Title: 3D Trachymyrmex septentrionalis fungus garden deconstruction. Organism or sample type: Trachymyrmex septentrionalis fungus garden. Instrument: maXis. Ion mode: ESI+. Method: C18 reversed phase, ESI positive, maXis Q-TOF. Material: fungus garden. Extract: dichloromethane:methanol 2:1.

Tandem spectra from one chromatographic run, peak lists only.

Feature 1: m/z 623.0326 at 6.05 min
623.032	100
540.006	93
477.988	34
558.017	30
475.993	21
393.970	18
455.987	18
413.977	15
415.973	14
541.011	10
331.953	9
351.960	8
457.986	6
289.941	5

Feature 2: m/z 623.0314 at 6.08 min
623.032	100
540.006	93
477.989	38
558.017	30
393.970	21
475.994	20
455.987	17
415.972	13
413.978	11
541.010	11
331.954	10
351.961	7
289.943	7
457.983	5

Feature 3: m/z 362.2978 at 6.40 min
283.261	100
340.321	98
102.093	85
302.200	79
123.117	45
202.111	32
341.326	26
284.269	25
303.202	12
95.089	9
124.125	9
203.114	8
300.287	8
230.022	6

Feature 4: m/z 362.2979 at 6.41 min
340.321	100
283.263	98
102.094	44
302.197	36
123.121	31
284.266	21
301.139	13
184.169	11
162.076	11
303.198	9
341.327	8
202.111	8
128.103	7
284.190	7

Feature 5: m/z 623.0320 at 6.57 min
540.006	100
623.032	97
477.988	35
558.017	33
475.993	23
393.971	22
455.988	19
413.976	15
415.974	15
541.008	13
331.953	13
289.943	9
351.958	9
457.985	7

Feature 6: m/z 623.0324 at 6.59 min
540.006	100
623.031	84
477.989	38
558.017	34
475.995	22
393.971	22
455.987	19
415.972	14
413.976	14
331.954	12
541.010	12
351.960	9
457.981	8
289.943	6

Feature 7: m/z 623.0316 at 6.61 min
540.006	100
623.032	98
477.990	41
558.016	35
393.970	24
475.994	24
455.988	21
413.977	14
331.954	14
415.972	13
541.010	12
351.958	9
457.983	7
289.943	7

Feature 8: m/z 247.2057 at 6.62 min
107.051	100
163.113	43
135.082	38
108.055	11
124.086	7
136.083	7
121.071	4
164.116	4
149.100	3
105.075	3
107.088	3
173.064	3
133.069	2
147.117	2

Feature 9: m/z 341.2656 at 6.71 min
341.266	100
283.261	19
258.169	16
219.176	5
184.148	5
124.121	4
133.088	4
209.078	4
229.082	4
263.234	4
259.167	4
284.183	4
102.093	4
119.088	4

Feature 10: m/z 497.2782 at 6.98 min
497.277	100
441.216	31
442.219	5
385.153	4
308.109	1
202.102	1
443.232	1
355.225	1
365.180	1
184.072	1
253.058	1
386.154	1
387.152	1

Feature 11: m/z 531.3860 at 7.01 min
531.386	100
363.173	10
307.109	6
251.048	3
419.227	1
370.322	1
419.266	1
349.191	1

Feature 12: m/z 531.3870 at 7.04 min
531.386	100
363.170	66
307.109	65
251.045	33
419.232	13
149.134	5
251.090	4
370.321	4
307.059	4
155.096	3
252.057	3
328.158	3
475.280	3
363.087	3

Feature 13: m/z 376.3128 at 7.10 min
368.352	100
311.296	64
302.194	56
102.094	51
312.297	23
369.353	22
123.118	20
202.106	9
374.302	8
303.197	6
284.190	5
185.173	5
140.144	4
128.110	4

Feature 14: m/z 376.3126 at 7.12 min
368.351	100
102.094	90
311.296	86
302.196	38
123.118	35
369.354	29
312.302	14
202.103	12
374.303	11
370.354	8
303.199	7
376.311	7
124.117	5
313.303	5

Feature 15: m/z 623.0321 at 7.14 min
540.006	100
623.032	94
477.990	39
558.016	32
475.993	22
393.970	21
455.987	21
415.973	16
413.975	16
541.011	11
331.954	11
351.959	8
289.945	7
457.984	6

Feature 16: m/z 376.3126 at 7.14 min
368.354	100
311.292	70
102.093	64
302.198	54
123.118	39
157.101	24
369.355	19
303.201	17
312.293	13
159.115	10
324.215	7
202.109	6
184.168	6
103.097	6

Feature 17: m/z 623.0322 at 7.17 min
540.006	100
623.032	98
477.989	41
558.018	32
393.971	24
475.994	22
455.988	18
415.974	14
413.975	13
541.008	13
351.958	9
331.954	9
457.984	6
289.943	6

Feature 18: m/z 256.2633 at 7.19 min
256.262	100
116.107	12
102.090	8
125.097	7
123.119	6
144.139	6
158.154	6
200.202	6
174.179	5
169.094	5
172.167	5
216.091	5
254.139	5
172.088	5

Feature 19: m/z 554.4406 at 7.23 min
340.321	100
283.264	39
341.322	24
123.117	14
554.442	12
102.093	11
299.196	7
366.334	6
284.267	6
342.327	5
367.337	2
300.288	2

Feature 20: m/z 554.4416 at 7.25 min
340.321	100
283.262	41
341.325	19
554.445	13
102.093	9
123.119	9
284.267	6
366.342	6
300.291	4
115.041	4
367.342	3
342.322	3
513.279	3
299.195	2

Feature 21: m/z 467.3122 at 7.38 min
368.351	100
311.295	65
467.309	43
369.357	24
328.322	12
312.302	8
102.094	8
465.296	6
123.116	5
337.095	5
184.168	5
449.304	4
311.221	4
451.323	3

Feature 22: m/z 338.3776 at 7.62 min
338.378	100
202.107	8
109.067	7
109.100	6
97.106	6
102.094	6
107.053	5
336.238	4
107.084	4
152.954	4
241.044	4
180.181	4
336.195	4
253.141	4

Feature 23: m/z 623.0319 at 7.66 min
623.032	100
540.006	97
477.989	39
558.017	32
393.970	24
475.992	22
455.986	20
413.977	15
415.971	15
541.006	11
331.954	11
289.941	6
457.985	6
287.949	5

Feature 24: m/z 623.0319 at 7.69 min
540.006	100
623.032	95
477.988	38
558.017	31
475.992	22
455.987	20
393.971	19
413.974	14
415.972	13
331.954	12
541.009	10
351.960	7
289.944	6
457.981	6

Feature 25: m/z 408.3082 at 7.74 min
191.107	100
173.097	87
175.112	21
215.144	14
213.128	12
393.315	9
231.143	6
267.173	6
158.080	5
189.131	5
323.244	5
145.107	5
250.177	5
149.094	4

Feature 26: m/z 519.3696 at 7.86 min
362.187	100
306.126	51
418.248	40
363.191	17
419.252	16
250.066	15
474.313	14
307.133	8
184.078	6
191.109	5
379.240	5
240.180	5
179.110	5
364.181	5

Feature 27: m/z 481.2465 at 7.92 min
481.247	100
425.186	13
275.078	10
355.227	4
479.276	4
463.314	4
293.099	3
309.125	2
145.106	2
366.178	2
221.007	2
276.081	2
158.967	2
377.221	2

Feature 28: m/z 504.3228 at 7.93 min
403.202	100
347.139	57
233.082	25
291.079	24
404.209	17
459.272	11
348.139	7
460.269	5
234.082	5
245.158	4
191.176	3
119.088	3
183.044	3
445.206	3

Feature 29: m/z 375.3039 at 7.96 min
250.171	100
249.163	98
375.303	76
251.177	62
235.149	50
209.133	47
195.117	46
157.102	40
223.147	36
208.123	26
234.138	24
211.149	22
221.134	18
222.141	14

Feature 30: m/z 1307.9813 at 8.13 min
451.318	100
452.322	29
469.329	22
470.332	8
453.318	4
879.644	4
880.652	3

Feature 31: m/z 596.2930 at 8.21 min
596.291	100
593.677	19
497.277	7
592.674	6
594.683	5
498.284	3
441.217	2
345.283	1
499.285	1
481.273	1
213.117	1

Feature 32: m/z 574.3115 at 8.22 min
116.018	100
403.202	46
445.193	43
347.175	40
537.313	36
543.263	33
242.985	28
299.047	24
446.199	22
157.102	18
363.263	18
487.203	18
361.141	18
348.181	16

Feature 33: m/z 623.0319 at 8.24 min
623.032	100
540.007	93
477.990	36
558.016	31
393.970	21
475.991	20
455.989	19
415.973	15
413.976	14
541.010	12
331.955	10
457.983	6
269.938	6
289.942	5

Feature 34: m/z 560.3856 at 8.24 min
403.202	100
459.265	41
347.140	40
404.207	25
460.268	15
515.328	15
291.078	11
348.144	8
516.330	6
405.207	5
197.035	4
461.267	3
292.083	2

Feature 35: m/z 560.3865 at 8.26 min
403.203	100
347.140	43
459.266	41
404.204	19
515.326	15
460.272	12
348.143	11
291.079	9
405.206	4
516.336	4
197.037	3
441.259	2
253.100	2

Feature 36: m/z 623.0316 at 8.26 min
540.006	100
623.032	90
477.989	33
558.017	27
393.971	22
455.987	19
475.994	17
331.953	14
415.971	13
413.975	12
541.010	11
351.958	9
289.945	7
478.990	5

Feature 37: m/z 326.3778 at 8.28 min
326.376	100
324.325	30
284.328	12
123.114	8
213.159	6
101.062	4
102.067	4
269.135	4
215.144	4
137.133	4
145.098	4
163.109	4
255.209	3
190.998	3

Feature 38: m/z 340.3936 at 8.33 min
340.392	100
338.284	12
134.097	4
338.383	2
298.309	1
282.219	1
267.196	1
135.104	1
338.349	1
266.189	1
268.201	1
155.036	1
172.080	1
295.148	1

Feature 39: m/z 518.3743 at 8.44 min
361.192	100
417.253	36
305.130	31
362.195	20
473.317	9
418.258	8
249.066	6
306.133	4
474.321	3
419.262	2
363.197	2

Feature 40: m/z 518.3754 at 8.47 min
361.191	100
417.256	32
305.129	26
362.195	21
418.255	9
347.177	8
473.312	7
249.071	7
363.198	6
306.135	5
474.324	4
362.159	3
403.242	3
251.089	3

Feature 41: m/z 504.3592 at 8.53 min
347.176	100
291.113	59
377.188	55
321.126	35
235.052	25
348.180	20
403.238	15
265.064	14
433.255	11
292.119	10
378.188	10
445.339	6
434.249	4
236.056	4

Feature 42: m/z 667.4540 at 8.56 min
331.188	100
667.455	78
622.029	38
332.194	23
387.216	12
333.194	9
337.274	7
623.021	7
665.726	7
205.130	6
540.019	4
207.108	4
664.734	4
335.212	4

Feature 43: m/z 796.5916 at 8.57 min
796.591	100
184.074	89
340.394	35
341.396	6
443.275	3
793.575	3
185.078	2
387.228	2
186.077	2
219.178	2

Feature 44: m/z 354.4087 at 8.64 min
354.409	100
312.326	21
313.329	5
284.295	2
314.325	1
352.369	1

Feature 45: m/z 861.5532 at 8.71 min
415.175	100
527.300	68
471.238	66
528.302	24
416.180	23
472.240	23
563.229	21
581.239	13
163.112	12
619.296	11
675.353	10
219.175	9
149.061	8
583.365	6

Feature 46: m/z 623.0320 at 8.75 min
623.033	100
540.006	99
477.989	38
558.017	33
475.995	20
455.987	19
393.971	18
415.971	13
413.977	13
541.009	12
331.956	11
620.708	9
457.982	8
351.961	7

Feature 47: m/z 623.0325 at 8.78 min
540.006	100
623.032	99
477.989	38
558.017	32
393.969	23
475.993	23
455.986	21
415.974	15
541.011	14
331.955	14
413.976	11
351.960	8
620.706	7
457.983	7

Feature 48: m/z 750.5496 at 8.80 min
750.549	100
496.322	1

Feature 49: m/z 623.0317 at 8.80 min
623.030	100
540.004	99
477.988	35
558.016	34
393.969	24
475.993	23
455.985	22
413.974	14
415.971	14
331.953	12
620.704	12
541.005	9
351.959	7
457.978	7

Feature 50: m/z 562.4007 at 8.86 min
363.171	100
307.108	43
419.234	33
364.174	21
475.298	13
251.048	13
420.236	10
308.113	7
476.299	3
365.180	2

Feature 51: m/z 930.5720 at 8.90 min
599.503	100
600.509	40
234.098	36
263.237	14
601.512	7
133.052	7
216.088	6
95.089	4
123.118	3
135.117	3
109.104	3
149.131	3
235.102	3
337.275	3

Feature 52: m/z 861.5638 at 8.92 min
549.334	100
550.339	91
567.346	79
624.413	64
493.273	61
623.405	55
641.420	50
568.345	45
551.342	44
754.505	38
511.290	31
609.394	31
625.415	29
494.275	28

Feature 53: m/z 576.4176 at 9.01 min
363.171	100
307.109	52
419.234	37
364.175	21
251.049	10
308.117	9
475.292	7
365.179	6
326.379	4
574.617	4
476.299	3
252.049	3
520.354	3
268.218	3

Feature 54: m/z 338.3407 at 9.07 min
338.340	100
320.334	12
110.095	8
270.287	5
138.131	4
100.076	3
336.330	3
97.103	3
321.327	3
198.187	3
139.114	2
296.329	2
124.114	2
264.117	2

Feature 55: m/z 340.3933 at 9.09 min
340.394	100
338.343	31
96.084	4
320.334	3
95.087	2
321.338	1
135.116	1
163.147	1
322.328	1
270.274	1
100.071	1
281.115	1
338.198	1
147.121	1

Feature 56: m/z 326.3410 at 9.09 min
326.340	100
282.318	23
324.329	8
283.319	8
324.304	7
280.310	6
163.153	5
213.227	5
243.132	5
308.324	5
185.133	5
214.213	4
286.169	4
164.038	4

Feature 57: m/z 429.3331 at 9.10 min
429.329	100
165.090	50
177.087	18
205.124	18
149.134	14
191.108	11
109.097	11
189.157	10
175.150	10
173.136	10
135.122	9
201.162	9
137.059	9
388.356	9

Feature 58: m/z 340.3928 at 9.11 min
340.394	100
338.342	42
320.327	3
282.309	1
138.131	1
256.261	1
164.152	1
321.330	1

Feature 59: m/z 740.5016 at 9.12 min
647.423	100
591.359	81
535.294	56
648.420	49
592.361	43
583.316	39
527.256	35
639.385	34
695.438	27
536.297	23
276.265	21
479.234	20
640.388	16
528.257	16

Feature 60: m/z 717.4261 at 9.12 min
670.411	100
669.404	73
702.401	66
671.418	26
497.280	25
703.403	22
717.432	18
498.281	14
514.254	11
687.415	11
441.215	10
416.306	8
715.510	8
263.237	8

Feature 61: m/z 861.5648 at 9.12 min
787.491	100
788.498	67
861.555	28
759.479	18
760.506	14
789.511	11
761.500	11
219.172	10
785.477	10
257.115	10
789.481	9
537.344	9
805.492	8
695.451	8

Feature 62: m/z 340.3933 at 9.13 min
340.393	100
338.341	63
320.332	3
110.107	2
172.167	1

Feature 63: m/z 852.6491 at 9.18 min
545.363	100
852.652	88
383.256	83
163.112	65
489.302	56
546.366	54
219.175	53
601.423	43
477.301	26
490.302	25
371.257	24
583.339	24
602.429	23
384.263	22

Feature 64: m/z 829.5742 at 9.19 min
829.574	100
163.114	7
546.364	6
490.295	4
602.427	3
220.176	3
547.377	3
219.176	3
354.403	3
384.259	3
489.297	3
383.255	3
164.114	2
545.358	2

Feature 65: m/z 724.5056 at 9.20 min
605.375	100
549.311	94
661.439	89
679.448	52
567.323	42
606.379	41
623.382	37
662.444	36
493.248	34
511.258	34
550.316	28
680.449	24
551.325	23
495.263	21

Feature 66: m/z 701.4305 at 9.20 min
701.432	100
259.170	3
260.177	1
495.267	1
230.094	1
625.379	1
186.108	1
241.167	1

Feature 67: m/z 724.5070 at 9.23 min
661.436	100
623.382	83
511.261	70
679.444	57
605.374	55
662.442	54
567.313	53
549.312	47
439.199	42
493.247	38
680.446	37
495.259	37
568.323	28
512.264	20

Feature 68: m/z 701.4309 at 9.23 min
701.431	100
259.168	12
230.100	5
109.106	4
225.222	3
102.091	3
296.191	3
601.356	3
207.131	3
191.105	3
266.077	3
535.426	3
596.374	3
231.212	3

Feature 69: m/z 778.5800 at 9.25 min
778.580	100
496.317	1
184.076	1
348.286	1

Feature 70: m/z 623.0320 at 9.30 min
623.032	100
540.007	92
477.989	33
558.016	30
455.988	22
475.992	22
620.706	20
393.969	19
413.978	13
415.973	12
541.008	11
331.955	10
351.960	8
289.943	7

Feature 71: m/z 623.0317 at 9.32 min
540.007	100
623.033	97
477.988	38
558.015	31
455.985	23
393.970	22
475.992	21
413.975	18
541.011	17
620.705	16
331.954	13
415.974	13
457.984	8
351.965	6

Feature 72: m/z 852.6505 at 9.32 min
529.366	100
219.172	52
473.307	50
323.202	30
163.112	22
569.443	22
179.107	21
474.307	18
570.437	18
530.357	17
399.236	15
565.329	15
566.343	12
509.276	11

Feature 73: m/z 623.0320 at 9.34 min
540.006	100
623.034	78
477.989	40
558.018	34
475.993	28
455.988	22
393.972	21
620.708	18
413.976	15
415.975	13
331.955	12
351.961	11
541.013	11
289.945	9

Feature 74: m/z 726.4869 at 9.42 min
647.422	100
591.361	43
648.424	42
535.295	24
649.425	16
592.366	15
536.303	10
479.232	6
607.372	4
650.431	4
551.295	3
195.145	2
305.089	2
403.198	2

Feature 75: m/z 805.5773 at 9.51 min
805.577	100
749.510	50
163.114	41
219.173	35
750.520	31
599.397	16
587.410	16
751.522	14
600.407	14
693.461	12
361.261	9
305.188	9
220.184	8
306.200	8

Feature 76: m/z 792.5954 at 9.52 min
792.594	100
275.249	2
774.571	1
325.215	1
113.007	1
114.091	1
343.221	1
294.215	1
348.289	1
612.548	1
291.117	1
267.238	1
576.431	1
316.205	1

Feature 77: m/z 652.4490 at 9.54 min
495.264	100
551.327	52
439.200	44
496.268	26
552.329	19
607.397	17
649.741	11
383.144	10
440.209	10
608.399	9
497.265	7
267.049	6
650.748	4
553.336	3

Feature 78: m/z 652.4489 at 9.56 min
495.265	100
551.328	51
439.203	38
496.268	33
607.392	24
552.333	20
440.206	11
608.394	11
383.139	10
497.268	4
553.338	3
384.146	3
441.210	2
327.077	2

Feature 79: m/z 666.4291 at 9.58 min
495.266	100
629.372	68
551.329	49
439.203	45
496.268	33
607.394	22
552.331	17
383.138	12
608.397	12
497.270	11
440.201	11
622.024	7
664.728	3
630.381	3

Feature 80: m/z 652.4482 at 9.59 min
495.266	100
551.325	54
496.270	42
439.204	39
552.329	19
607.389	16
497.279	9
608.395	9
440.204	9
383.141	7
649.733	6
384.145	3
553.333	3
650.739	2

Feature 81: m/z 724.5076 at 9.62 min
623.386	100
679.449	83
567.321	75
511.261	63
680.448	36
624.390	36
512.264	27
568.329	26
455.201	15
625.397	13
681.447	11
685.437	4
569.325	4
567.216	4

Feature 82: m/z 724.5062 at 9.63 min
567.321	100
511.258	96
623.383	95
679.447	68
624.388	37
568.323	34
680.453	26
512.263	25
455.196	13
625.388	11
569.324	11
456.199	8
681.444	8
513.272	4

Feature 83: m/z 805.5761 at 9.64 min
772.580	100
773.585	53
568.427	34
511.356	32
219.175	30
805.576	29
774.586	24
553.401	17
512.362	13
569.432	13
554.408	11
305.188	10
509.337	9
757.554	8

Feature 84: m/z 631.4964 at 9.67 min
474.312	100
530.375	72
586.440	39
475.316	28
531.379	25
418.250	19
587.438	17
419.252	6
532.381	5
362.190	4
476.318	4
588.443	4
324.209	3

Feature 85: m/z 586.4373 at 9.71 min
474.312	100
418.249	46
475.316	32
530.376	27
362.187	17
419.254	13
531.380	9
586.439	6
306.125	6
476.323	4
363.191	3
324.204	2

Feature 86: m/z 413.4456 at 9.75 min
368.387	100
369.386	30
394.439	23
370.391	21
410.469	17
411.471	11
353.400	10
109.105	9
189.164	8
135.119	6
270.322	6
350.386	6
284.338	5
411.360	5

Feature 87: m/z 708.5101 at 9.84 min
551.325	100
495.266	81
363.173	54
439.202	53
607.391	50
552.332	35
419.237	31
496.264	28
608.389	15
440.202	13
475.300	13
420.238	12
307.106	11
364.177	10

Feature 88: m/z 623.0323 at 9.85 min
623.032	100
540.005	97
477.986	41
620.706	40
558.016	27
475.995	21
393.972	20
455.989	14
413.981	11
351.961	10
300.318	10
333.952	9
291.938	9
331.951	9

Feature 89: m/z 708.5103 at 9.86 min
551.329	100
495.267	81
439.203	63
607.394	47
552.331	39
363.171	36
496.270	29
608.392	25
440.208	24
419.230	21
663.454	17
383.138	15
475.291	9
364.175	8

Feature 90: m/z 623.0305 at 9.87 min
623.031	100
540.005	91
477.990	39
558.015	33
620.713	30
393.969	28
455.990	22
475.993	21
413.977	18
300.326	13
331.954	12
351.959	11
415.972	10
287.946	9

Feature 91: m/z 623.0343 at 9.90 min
623.031	100
540.006	88
558.014	45
477.989	41
620.703	32
331.951	20
393.971	20
300.326	19
475.993	18
415.971	17
455.986	16
413.973	14
351.962	10
541.002	9
